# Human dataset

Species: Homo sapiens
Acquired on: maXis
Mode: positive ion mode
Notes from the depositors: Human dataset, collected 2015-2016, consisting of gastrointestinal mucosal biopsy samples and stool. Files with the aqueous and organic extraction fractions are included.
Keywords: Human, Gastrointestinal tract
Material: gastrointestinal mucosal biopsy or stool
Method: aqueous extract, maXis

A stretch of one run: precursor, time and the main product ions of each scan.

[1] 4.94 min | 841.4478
110.0706   482
120.0792   428
129.1006   999
130.0502   298
136.0748   296
155.0814   478
159.0918   569
187.1073   307
209.1380   327
213.0871   428
215.1021   322
229.1175   322
237.1322   432
258.1408   288

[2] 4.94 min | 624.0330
393.9673   35
477.9876   51
540.0049   127
558.0145   49
622.0289   999

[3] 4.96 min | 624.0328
393.9707   34
477.9886   52
540.0051   119
558.0156   45
622.0291   999

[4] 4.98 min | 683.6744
110.0704   243
120.0794   999
129.1008   332
159.0755   232
175.1172   332
187.0702   188
191.1149   218
201.1220   334
207.1127   487
212.1044   198
229.1147   189
235.1053   194
446.2696   556
616.3741   305

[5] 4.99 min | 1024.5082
175.1188   780
187.0715   486
288.2034   742
416.1446   624
642.2064   569
659.2326   450
787.4368   843
826.3230   478
843.3488   737
844.3525   493
956.4296   586
1005.5557   506
1006.5453   410
1024.5090   999

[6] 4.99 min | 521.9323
104.0517   601
120.0784   485
129.1017   700
131.0797   338
153.0615   342
171.0733   338
173.1273   700
175.1174   536
201.0641   479
201.1248   448
219.0789   999
344.1426   386
402.2435   569
446.2716   347

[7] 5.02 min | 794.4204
120.0786   635
129.1018   999
136.0758   543
157.0948   419
159.0891   543
169.0955   419
199.1080   477
213.0835   435
226.1498   470
227.1025   545
229.1142   490
284.1176   435
412.2152   460
543.3069   477

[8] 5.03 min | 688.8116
120.0805   743
129.1010   999
171.0748   739
171.1096   398
198.0869   359
199.1061   361
201.1205   922
213.0844   815
215.1392   413
219.0809   518
247.0731   486
276.1685   783
341.2137   411
474.2686   515

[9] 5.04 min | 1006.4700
110.0693   177
129.1046   218
201.1179   217
213.1564   179
256.1667   173
344.1441   338
355.2376   185
415.1835   325
486.2125   999
487.2214   193
599.3082   431
600.2948   224
622.0412   197
698.3802   312

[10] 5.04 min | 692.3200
110.0684   330
120.0789   330
129.1016   999
136.0733   301
155.0798   308
156.0733   240
167.0793   228
171.0737   410
171.1105   272
183.1483   302
201.1228   263
212.1023   235
213.0864   450
440.2772   246

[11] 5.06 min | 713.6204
120.0757   413
129.0993   783
133.0578   994
136.0712   365
187.0687   704
187.1037   335
200.0972   425
201.1175   650
204.0927   999
215.1371   420
227.0988   354
361.6823   394
468.7449   407
554.2682   352

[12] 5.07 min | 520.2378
110.0692   352
129.0990   218
136.0715   552
166.0571   180
174.0874   188
192.0977   156
207.1179   271
235.1145   466
237.1177   999
238.1161   173
257.1334   221
265.1115   216
364.1675   183
382.1830   217
